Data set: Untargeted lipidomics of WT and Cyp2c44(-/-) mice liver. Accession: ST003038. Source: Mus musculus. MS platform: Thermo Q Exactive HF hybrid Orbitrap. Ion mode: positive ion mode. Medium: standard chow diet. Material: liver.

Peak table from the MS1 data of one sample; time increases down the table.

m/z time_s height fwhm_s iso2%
381.297 368 4.2e6 4 -
846.551 368 4.0e6 6 -
868.535 368 3.8e6 7 -
286.229 368 3.7e6 5 -
854.557 368 3.6e6 7 -
285.221 368 3.1e6 10 -
494.361 368 2.7e6 4 -
772.477 368 2.5e6 4 -
894.545 368 2.4e6 8 -
430.390 368 2.3e6 4 -
746.461 368 2.1e6 5 -
600.402 368 2.1e6 3 -
368.315 368 2.0e6 2 -
884.530 368 1.7e6 7 -
514.445 368 1.7e6 12 -
760.477 368 1.7e6 4 -
580.360 368 1.6e6 6 -
505.386 368 1.6e6 9 -
806.558 368 1.5e6 8 -
856.573 368 1.5e6 6 -
498.450 368 1.4e6 12 -
668.414 368 1.4e6 6 -
812.508 368 1.4e6 6 -
758.573 368 1.4e6 9 -
692.449 368 1.4e6 5 -
409.368 368 1.4e6 28 -
662.404 368 1.4e6 3 -
455.224 368 1.3e6 10 -
690.398 368 1.3e6 7 -
826.525 368 1.3e6 6 -
778.487 368 1.2e6 4 -
436.254 368 1.2e6 49 -
493.387 368 1.2e6 7 -
396.395 368 1.2e6 7 -
690.434 368 1.1e6 5 -
481.425 368 1.1e6 10 -
928.557 368 1.1e6 8 -
864.563 368 1.1e6 5 -
535.397 368 1.1e6 8 -
504.306 368 1.1e6 3 -
533.381 368 1.1e6 7 -
369.152 368 1.1e6 9 -
575.428 368 1.1e6 9 -
383.167 368 1.0e6 9 -
600.483 368 1.0e6 13 -
563.429 368 1.0e6 7 -
812.547 368 1.0e6 7 -
832.572 368 9.6e5 6 -
403.282 369 6.8e6 3 -
892.533 369 2.9e6 4 -
466.388 369 2.5e6 4 -
924.523 369 2.4e6 8 -
403.318 369 1.9e6 3 -
542.478 369 1.9e6 7 -
466.270 369 1.8e6 4 -
397.183 369 1.6e6 10 -
519.402 369 1.4e6 8 -
420.259 369 1.3e6 49 -
449.360 369 1.3e6 9 -
676.420 369 1.3e6 6 -
413.178 369 1.1e6 9 -
652.385 369 1.0e6 4 -
549.411 369 9.8e5 9 -
441.209 369 9.7e5 8 -
287.237 370 6.8e6 4 -
652.438 370 6.8e6 7 -
554.176 370 3.6e6 4 -
900.524 370 2.3e6 10 -
712.456 370 1.8e6 4 -
547.434 370 1.1e6 5 -
468.440 370 1.1e6 12 -
411.199 370 1.1e6 10 -
295.115 371 1.5e6 10 -
353.157 371 1.5e6 11 -
339.142 371 1.4e6 10 -
341.157 371 1.4e6 10 -
624.387 371 1.0e6 4 -
297.131 371 9.8e5 8 -
348.288 372 2.3e6 4 -
458.384 372 2.1e6 14 -
217.018 372 1.4e6 4 -
689.459 372 1.2e6 9 -
852.541 373 4.4e6 5 -
802.525 373 4.0e6 5 -
658.366 373 2.1e6 4 -
347.295 373 1.3e6 4 -
632.412 373 1.2e6 4 -
540.328 373 1.1e6 4 -
326.305 374 4.8e6 5 -
702.469 374 4.3e6 4 -
716.451 374 1.4e6 11 -
458.421 374 1.2e6 7 -
383.352 375 2.6e6 4 -
808.571 375 2.5e6 7 -
400.378 375 2.0e6 4 -
341.305 375 1.8e6 5 -
446.398 375 1.2e6 4 -
473.403 375 1.1e6 5 -
496.436 375 1.0e6 15 -
365.341 375 9.8e5 4 -
